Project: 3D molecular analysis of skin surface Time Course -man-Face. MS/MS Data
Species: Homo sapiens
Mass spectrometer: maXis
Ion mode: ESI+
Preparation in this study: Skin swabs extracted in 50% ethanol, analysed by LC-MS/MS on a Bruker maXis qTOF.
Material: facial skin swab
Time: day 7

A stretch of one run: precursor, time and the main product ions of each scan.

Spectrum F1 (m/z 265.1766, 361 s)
98.9777 9
98.9922 11
136.1203 9
155.0533 16
188.1556 16
202.8466 12
205.1862 10
263.1340 14
263.2397 10
265.1785 100

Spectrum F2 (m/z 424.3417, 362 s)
142.9354 20
229.1970 27
316.2976 20
355.1509 54
357.1498 20
371.2184 20
376.1740 21
379.1134 24
422.3641 29
424.3431 100

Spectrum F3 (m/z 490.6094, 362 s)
186.0892 71
216.0927 74
227.2017 88
270.2642 63
273.1742 74
346.0186 60
423.1362 74
425.1299 68
487.9269 68
488.8022 100

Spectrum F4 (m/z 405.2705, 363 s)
151.0424 9
240.9908 6
275.9709 6
283.9867 7
308.1982 6
319.1144 8
339.1929 12
388.2516 7
402.3503 7
405.2725 100

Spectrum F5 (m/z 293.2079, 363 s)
135.0890 13
220.8733 13
226.9547 9
274.1620 10
275.2440 13
277.2056 12
277.2288 10
279.2240 10
291.1911 32
293.2089 100

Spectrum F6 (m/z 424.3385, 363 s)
239.9014 40
288.1306 35
355.1605 100
356.1508 36
357.1420 36
359.2110 37
421.8926 33
422.2320 34
422.3015 39
424.3404 79

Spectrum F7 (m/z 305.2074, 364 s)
135.1168 12
220.0784 10
230.7758 9
238.0800 10
263.1140 11
265.1745 10
267.1454 11
267.1975 14
303.2048 10
305.2107 100

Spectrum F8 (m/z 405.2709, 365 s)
199.1082 44
265.2393 46
288.7933 74
294.2064 38
325.1372 48
337.2343 54
345.2159 53
385.1559 46
403.3972 54
405.2734 100

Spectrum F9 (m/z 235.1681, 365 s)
108.9922 20
161.1343 6
212.2307 13
216.1251 14
217.2003 17
218.2046 17
235.1691 100

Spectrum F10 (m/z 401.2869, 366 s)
125.0244 15
279.1510 19
297.3006 14
302.9692 15
358.1460 25
361.8415 16
399.1780 15
399.3174 18
399.3604 32
401.2836 100

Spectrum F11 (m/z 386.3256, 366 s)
135.9510 27
215.8706 36
238.2182 36
243.2097 28
273.1876 40
318.2157 36
368.3024 28
383.1937 35
384.2971 34
386.3235 100

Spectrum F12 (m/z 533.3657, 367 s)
135.0034 9
220.9206 9
264.8956 9
293.2085 15
399.6798 9
435.2293 9
509.9733 12
531.3017 9
531.8420 9
533.3615 100

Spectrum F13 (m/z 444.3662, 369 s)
129.0126 8
129.0736 8
144.1015 10
222.9192 8
265.2589 10
330.2823 9
357.7154 12
370.3527 11
441.2170 9
444.3646 100

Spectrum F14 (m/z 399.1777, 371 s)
142.9389 5
152.1599 3
156.8005 4
259.1353 3
266.7875 3
275.1978 3
283.2616 11
346.3481 3
397.2927 4
399.1781 100

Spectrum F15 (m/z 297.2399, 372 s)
97.0969 64
107.0888 61
133.1097 67
158.9601 58
185.1374 65
209.1452 70
219.2081 64
257.2422 86
279.2234 59
295.2199 100

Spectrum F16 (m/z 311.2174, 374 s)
245.1551 11
249.1947 8
251.2506 7
255.2096 9
269.2476 8
272.8783 9
309.1342 8
309.1669 7
309.2406 10
311.2191 100

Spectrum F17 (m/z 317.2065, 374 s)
96.9832 7
170.8154 5
209.1971 9
216.1220 7
253.2135 6
262.0141 6
280.2660 9
315.1943 10
315.2423 6
317.2057 100

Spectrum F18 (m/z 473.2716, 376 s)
173.0677 8
186.0866 9
227.1956 19
288.2152 8
312.6730 8
320.7087 10
419.2357 10
470.3803 14
470.9430 10
473.2732 100

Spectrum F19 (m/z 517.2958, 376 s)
227.1985 19
375.3100 19
481.2733 18
500.3816 16
510.9798 16
513.8091 19
513.9579 21
514.9653 19
515.3519 25
517.2906 100

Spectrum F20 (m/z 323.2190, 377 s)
85.1178 6
95.9258 5
147.8164 5
155.9942 6
180.9798 6
245.2238 5
303.3088 5
321.1373 5
321.2373 15
323.2203 100

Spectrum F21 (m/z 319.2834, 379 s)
95.0874 38
133.0908 37
138.0990 47
145.1737 32
186.7794 45
277.2188 42
279.1010 35
280.1960 55
317.2020 100
317.2434 36

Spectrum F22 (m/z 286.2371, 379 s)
121.0987 19
151.1550 19
197.1889 21
202.8863 18
206.1882 15
211.2083 20
235.1927 17
266.2449 16
271.2303 20
284.3319 100

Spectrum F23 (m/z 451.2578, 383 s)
217.0751 5
227.1976 10
243.1305 5
299.1840 6
339.1407 6
427.1909 5
439.0745 5
440.2639 6
443.4812 5
451.2571 100

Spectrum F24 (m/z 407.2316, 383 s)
177.1101 13
192.8503 13
208.1017 14
211.1967 13
227.2042 22
323.1697 13
339.1521 65
340.1622 14
405.2600 14
407.2339 100

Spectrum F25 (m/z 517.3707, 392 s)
128.9516 24
276.2325 28
307.1791 24
471.1223 29
480.7965 28
485.3020 24
486.2756 24
509.8784 23
514.9595 100
515.3036 42

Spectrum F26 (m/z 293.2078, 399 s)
91.0552 14
107.0847 16
196.8787 9
202.1696 16
231.2080 24
255.1235 17
257.2419 11
279.7229 10
291.1817 24
293.2073 100

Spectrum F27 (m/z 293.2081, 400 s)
156.0737 5
158.9613 4
209.0848 4
231.2064 5
253.1597 5
277.1393 6
291.1137 7
291.1938 7
291.2277 8
293.2094 100

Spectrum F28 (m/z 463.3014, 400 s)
265.1515 6
280.2560 6
327.1570 6
373.3614 8
385.1752 13
424.2629 7
431.2979 8
457.7867 6
461.2767 7
463.3043 100

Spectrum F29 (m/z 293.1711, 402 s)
99.0443 13
143.0686 16
181.0478 22
226.8197 14
250.1848 13
268.1806 15
277.1790 15
291.1315 14
291.1932 14
293.1741 100

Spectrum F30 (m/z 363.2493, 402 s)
120.0344 7
206.1767 9
209.8654 7
222.9516 10
307.2275 7
317.2433 7
325.2294 12
331.6904 7
361.2313 23
363.2499 100

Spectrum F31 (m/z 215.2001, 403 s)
75.0004 23
97.0982 24
98.0250 21
109.0983 30
131.1123 25
135.1170 24
145.1236 20
159.1347 28
177.1661 26
215.1973 100

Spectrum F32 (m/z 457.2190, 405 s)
227.1904 19
228.2219 16
251.0867 17
345.2264 16
367.3214 17
385.1715 17
386.1839 16
455.2573 19
455.3197 30
457.2203 100

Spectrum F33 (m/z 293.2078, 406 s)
130.1634 6
158.9612 5
177.9852 4
187.1985 5
237.2299 5
255.2120 6
275.8783 5
287.8737 6
291.1475 5
293.2088 100

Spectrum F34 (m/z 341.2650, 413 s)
150.8909 6
236.9911 7
252.1538 7
279.2342 7
297.1703 7
301.7648 8
317.6550 6
327.1581 6
339.2551 11
341.2658 100

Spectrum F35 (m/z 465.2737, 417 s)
133.0884 2
211.2086 2
219.1173 2
255.2312 3
348.2434 3
351.2491 15
352.2507 3
442.4087 2
462.2730 2
465.2744 100

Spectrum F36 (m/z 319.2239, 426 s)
148.9536 4
167.9327 4
209.0793 3
242.2379 4
268.7159 4
276.2075 4
277.1993 4
297.1807 3
317.2072 16
319.2232 100

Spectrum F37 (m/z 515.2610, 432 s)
142.9370 10
270.2560 2
281.2532 3
347.2427 3
391.2763 3
395.2202 2
411.3073 3
480.2901 4
513.3546 8
515.2612 100

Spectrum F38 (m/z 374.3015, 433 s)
144.1038 18
185.0048 14
255.1715 16
289.2534 18
296.2617 16
307.2260 19
308.2333 13
309.0725 13
372.2087 16
374.3018 100

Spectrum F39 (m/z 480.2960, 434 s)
121.0353 15
225.0459 14
348.2586 14
365.2695 16
403.1454 12
477.8332 11
478.2815 59
478.3904 13
478.7766 56
480.2948 100

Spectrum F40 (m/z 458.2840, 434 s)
283.2562 7
298.6783 10
323.2074 10
324.1832 9
347.2491 8
386.1760 9
455.2694 7
456.2674 16
456.7701 11
458.2843 100

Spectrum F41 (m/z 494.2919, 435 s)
153.0245 36
373.0149 32
413.4227 100
414.4231 91
430.3626 34
458.3926 27
460.5608 27
491.4048 32
491.4394 28
491.8926 29

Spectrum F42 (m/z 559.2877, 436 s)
135.8645 41
142.9720 61
239.1424 42
283.2408 37
307.3033 37
456.4430 56
480.4407 45
526.4536 82
557.4669 100
557.6400 39

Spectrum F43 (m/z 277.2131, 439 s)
98.0054 14
107.0685 11
115.9444 9
195.1433 12
236.1282 8
253.0114 13
257.3098 14
260.1462 6
266.7524 9
277.2150 100

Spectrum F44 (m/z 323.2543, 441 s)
127.1317 4
131.0802 4
137.9844 5
155.1030 4
247.2350 4
259.9146 5
286.1206 5
305.9522 5
321.2393 66
323.2554 100

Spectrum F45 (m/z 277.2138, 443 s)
107.0879 12
117.0700 9
135.0785 10
161.1369 12
179.1386 9
189.1618 9
195.0736 9
219.2094 19
275.1376 9
277.2126 100

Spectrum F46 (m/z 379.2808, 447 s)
124.0736 6
241.9590 5
275.1616 6
289.2588 5
299.9868 6
311.1930 10
323.2342 5
327.0923 5
377.2689 8
379.2816 100

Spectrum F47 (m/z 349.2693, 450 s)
158.8683 7
194.9926 8
207.9322 10
253.7616 8
260.8489 9
305.2491 9
306.2758 9
307.2156 15
347.2538 33
349.2703 100

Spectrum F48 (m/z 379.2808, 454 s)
183.9643 6
239.1410 6
334.9542 8
337.1579 7
360.8582 6
376.3179 14
377.2363 6
377.2834 6
377.3249 21
379.2808 100

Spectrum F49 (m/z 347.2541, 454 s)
92.8668 11
136.0022 8
162.1670 12
255.2132 8
290.0973 8
331.2273 8
344.2296 10
345.1559 9
345.2363 20
347.2551 100

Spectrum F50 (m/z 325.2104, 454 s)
123.1157 17
164.8494 17
204.8959 15
211.0092 13
245.2241 20
264.2422 15
272.7736 14
314.2838 16
323.2561 16
325.2119 100

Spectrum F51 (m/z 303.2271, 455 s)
233.0189 6
253.2172 9
261.9115 7
261.9856 8
265.9403 10
270.9720 7
293.2075 6
299.3740 6
301.2073 12
303.2293 100

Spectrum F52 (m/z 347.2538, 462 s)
128.8812 4
142.9019 3
186.8527 3
296.9159 3
316.6691 3
327.2950 3
342.9928 3
343.9814 3
345.2349 10
347.2550 100

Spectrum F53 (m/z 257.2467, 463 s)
101.0583 32
131.1121 30
139.1160 32
153.1288 31
163.1516 27
167.1519 27
185.1564 39
219.2140 27
238.2366 29
257.2478 100

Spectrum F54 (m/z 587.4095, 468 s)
135.0865 13
171.1405 9
233.1844 11
295.1011 9
313.2817 10
333.1781 9
379.1519 12
584.4926 11
584.8224 12
587.4117 100

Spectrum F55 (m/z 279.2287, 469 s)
121.0965 29
146.0744 41
149.0312 28
220.1757 41
274.7391 17
277.1029 29
277.1450 93
277.1755 63
277.1990 36
279.2283 100

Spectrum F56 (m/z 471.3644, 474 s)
183.0823 12
256.9134 11
268.9537 9
329.1580 8
404.2648 9
406.3181 11
406.3604 11
457.3141 10
469.3263 9
471.3669 100

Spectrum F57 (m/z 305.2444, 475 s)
96.9225 22
128.0444 22
135.0820 24
147.0816 23
177.0572 22
235.1286 21
251.2032 28
265.2164 22
303.2402 27
305.2418 100

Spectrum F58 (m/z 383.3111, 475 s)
142.1109 4
177.1605 4
179.1049 3
230.0294 4
274.2312 3
322.3235 4
338.3413 12
339.3455 8
381.2994 5
383.3112 100

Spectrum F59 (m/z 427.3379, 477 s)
123.1198 15
149.1282 19
170.0799 21
215.8089 11
226.9545 13
241.2101 25
375.2054 16
407.2112 23
425.2866 23
427.3418 100

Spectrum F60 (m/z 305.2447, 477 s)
149.1260 6
152.1968 10
176.1210 3
181.8377 3
226.2119 5
261.9820 5
301.8928 5
305.2442 100

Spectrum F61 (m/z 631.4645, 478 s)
266.1704 23
289.1757 25
327.2230 39
425.2641 18
435.1633 18
588.9530 20
608.1963 18
629.3907 18
629.5689 22
631.4615 100

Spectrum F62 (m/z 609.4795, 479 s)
147.1084 6
196.9908 4
241.1828 5
327.2264 100
328.2285 19
329.2361 5
529.4279 6
606.3990 5
607.0585 5
607.5195 5

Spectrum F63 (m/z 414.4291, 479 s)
232.2538 33
249.1228 37
327.2295 24
349.2691 63
351.2217 32
366.4068 45
373.2196 23
375.0983 31
396.4223 34
414.4315 100

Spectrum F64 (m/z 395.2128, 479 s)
134.0986 16
190.9784 6
226.9520 11
327.2280 100
328.2294 31
334.2878 9
355.1566 12
393.2012 11
393.2605 19
393.3021 77

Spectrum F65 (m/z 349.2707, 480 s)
138.1364 2
177.1605 1
197.9527 1
201.8706 1
254.0408 2
260.7301 1
272.0734 1
327.2866 1
347.2513 4
349.2713 100

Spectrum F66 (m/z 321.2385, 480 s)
121.1096 18
151.8605 15
164.0986 12
225.1054 11
257.2676 15
264.2999 15
265.2391 15
283.2619 14
319.1321 5
321.2403 100

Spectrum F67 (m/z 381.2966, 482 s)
226.9397 8
227.1766 7
294.0219 10
307.2974 10
315.2343 26
349.2396 9
378.1607 7
379.2839 8
379.3499 7
381.2978 100

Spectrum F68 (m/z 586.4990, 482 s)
312.2555 20
315.2267 100
316.2238 10
330.2556 9
417.3100 10
532.4597 17
532.4891 15
550.4736 15
568.4943 26
569.5126 12

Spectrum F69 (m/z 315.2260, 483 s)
114.0850 7
149.0627 9
203.9820 10
232.0290 13
236.2377 8
253.2388 10
272.2610 31
277.2486 13
313.1586 16
315.2262 100

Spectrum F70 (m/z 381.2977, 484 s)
90.9755 19
107.0868 27
119.0877 27
167.0592 21
180.0758 20
271.1647 20
315.2263 82
316.2268 21
322.1543 30
381.2958 100

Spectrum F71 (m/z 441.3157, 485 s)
96.0878 36
180.0361 36
373.2620 30
375.2758 22
389.4140 21
396.3770 36
424.3334 26
439.2838 33
439.3347 31
441.3175 100

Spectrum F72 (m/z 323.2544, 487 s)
113.0436 15
177.9693 15
184.8883 13
222.8446 8
237.1564 23
257.1431 8
307.2625 10
321.1645 13
321.2415 15
323.2551 100

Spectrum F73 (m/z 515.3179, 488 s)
145.9229 8
158.9637 8
199.1726 9
265.1516 8
311.2877 8
381.2945 8
415.2674 8
451.2141 8
497.0654 8
515.3173 100

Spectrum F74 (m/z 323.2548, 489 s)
261.8083 14
262.2110 15
281.9081 15
283.2498 19
299.9320 18
321.1732 11
323.2545 100

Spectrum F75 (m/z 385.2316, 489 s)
135.0614 24
302.1628 28
315.2230 24
317.3503 29
341.2523 28
347.2486 25
367.3246 28
383.2852 24
383.2966 41
385.2355 100

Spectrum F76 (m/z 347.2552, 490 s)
221.8123 18
257.7408 19
263.1465 14
269.8755 22
305.2541 18
322.7053 17
345.2052 11
345.2828 14
347.2530 100

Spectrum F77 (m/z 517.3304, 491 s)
226.9588 21
243.9354 24
381.2809 20
441.3600 21
449.1921 28
477.1988 23
477.3683 21
481.7879 22
515.3289 20
517.3376 100

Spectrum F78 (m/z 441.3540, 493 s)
105.0656 4
300.0003 4
315.2364 5
329.2445 5
343.1182 4
372.1660 5
400.0776 3
421.3978 4
435.3952 3
441.3531 100

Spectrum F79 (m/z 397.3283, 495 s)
107.0805 5
136.8689 4
155.1895 5
196.2006 5
329.2434 11
330.2364 4
331.2517 4
342.2375 4
395.3091 5
397.3284 100

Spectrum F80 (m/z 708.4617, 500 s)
663.0684 6
673.4149 6
682.7385 5
689.0874 7
704.9297 5
705.4396 11
705.9662 12
706.4447 10
706.4585 8
708.4570 100

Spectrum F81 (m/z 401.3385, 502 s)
165.1789 40
199.1474 24
259.1963 32
348.0913 25
365.3480 36
399.2139 24
399.3259 36
401.3410 100

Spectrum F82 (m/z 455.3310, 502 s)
174.9554 20
312.7186 16
320.8697 17
329.2448 21
389.2916 26
391.3599 17
452.3437 23
453.2119 17
453.3517 21
455.3345 100

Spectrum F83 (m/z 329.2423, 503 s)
130.8229 13
136.0044 12
143.0855 12
265.1260 11
268.2701 11
286.2811 12
287.2919 13
311.2635 11
313.2752 12
329.2421 100

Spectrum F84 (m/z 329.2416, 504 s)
228.2252 9
240.0405 11
247.8804 11
250.2614 10
250.7433 11
264.9350 12
286.2725 11
327.1180 9
327.2311 13
329.2441 100

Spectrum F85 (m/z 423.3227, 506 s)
153.0502 13
168.1005 14
191.9810 20
251.1280 15
329.2706 17
347.2310 13
355.1343 16
405.8358 17
409.3840 19
423.3234 100

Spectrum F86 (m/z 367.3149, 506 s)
113.1348 41
134.9297 56
236.8934 52
240.1146 58
299.1915 72
329.2401 42
349.2961 40
365.1394 48
365.1851 40
367.3123 100

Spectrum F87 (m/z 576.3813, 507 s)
215.0732 7
279.2312 7
280.2631 7
319.2998 8
509.3620 7
532.1747 8
532.3676 9
565.3865 8
574.6668 14
576.3820 100

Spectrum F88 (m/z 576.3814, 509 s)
164.9233 7
192.8449 9
233.8488 7
351.1879 8
488.8951 8
505.3268 7
567.4133 8
573.3727 9
574.3735 8
576.3867 100

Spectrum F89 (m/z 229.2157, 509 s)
103.0739 43
109.1003 31
117.9567 36
118.9489 49
137.9588 33
139.1137 34
158.9628 85
160.1455 47
178.8468 35
229.2130 100

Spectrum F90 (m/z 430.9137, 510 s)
90.1007 18
158.9647 17
226.9529 100
231.0934 15
252.8686 15
294.9478 20
349.2362 16
388.3499 17
416.2459 22
429.3169 16

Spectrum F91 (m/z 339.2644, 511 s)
237.2149 10
247.0506 15
269.3034 12
271.1684 12
273.1680 15
337.0810 16
337.1044 15
337.2052 18
337.2601 12
339.2643 100

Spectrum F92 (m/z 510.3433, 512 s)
95.0429 11
233.1797 11
243.1867 13
254.1553 11
313.6700 13
336.2520 11
377.2948 11
392.3531 16
397.2370 13
510.3435 100

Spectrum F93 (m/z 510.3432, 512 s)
173.1537 6
175.1339 4
185.1328 9
243.1751 7
257.2485 4
306.8993 5
488.9695 5
499.3509 5
507.8649 5
510.3456 100

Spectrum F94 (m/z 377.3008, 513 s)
105.8648 2
174.0141 18
294.7356 13
300.9285 14
308.8974 15
375.2288 17
375.2712 6
375.3214 12
375.7765 7
377.3024 100

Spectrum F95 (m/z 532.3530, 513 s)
127.1474 13
226.9577 13
341.3474 12
395.2279 15
474.2286 13
512.3480 14
513.0150 13
529.3237 12
529.8896 13
532.3572 100

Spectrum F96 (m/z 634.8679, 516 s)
153.0796 30
195.1847 29
226.9525 100
227.8913 28
262.7751 26
362.9278 35
430.9141 63
609.0875 27
609.6059 29
632.4052 30

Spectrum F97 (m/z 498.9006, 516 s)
158.9673 30
226.9521 100
271.1978 14
282.2857 18
362.9291 21
430.9012 24
439.3335 17
496.3474 18
496.8219 19
497.3387 17

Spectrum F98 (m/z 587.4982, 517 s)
121.0442 7
218.7433 8
250.1733 7
270.1045 8
294.8969 10
301.2193 7
305.2454 100
306.2438 33
338.3286 8
552.5408 9

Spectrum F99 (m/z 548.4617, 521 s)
185.1317 28
295.0941 25
480.2281 25
481.3540 24
494.9460 29
542.4194 26
542.8985 24
545.3677 23
546.6736 29
548.4610 100

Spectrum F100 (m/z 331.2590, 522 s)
95.0834 13
105.9241 10
153.8609 10
191.2337 17
233.0819 19
293.2400 11
293.2623 15
314.9853 19
329.2406 14
331.2578 100
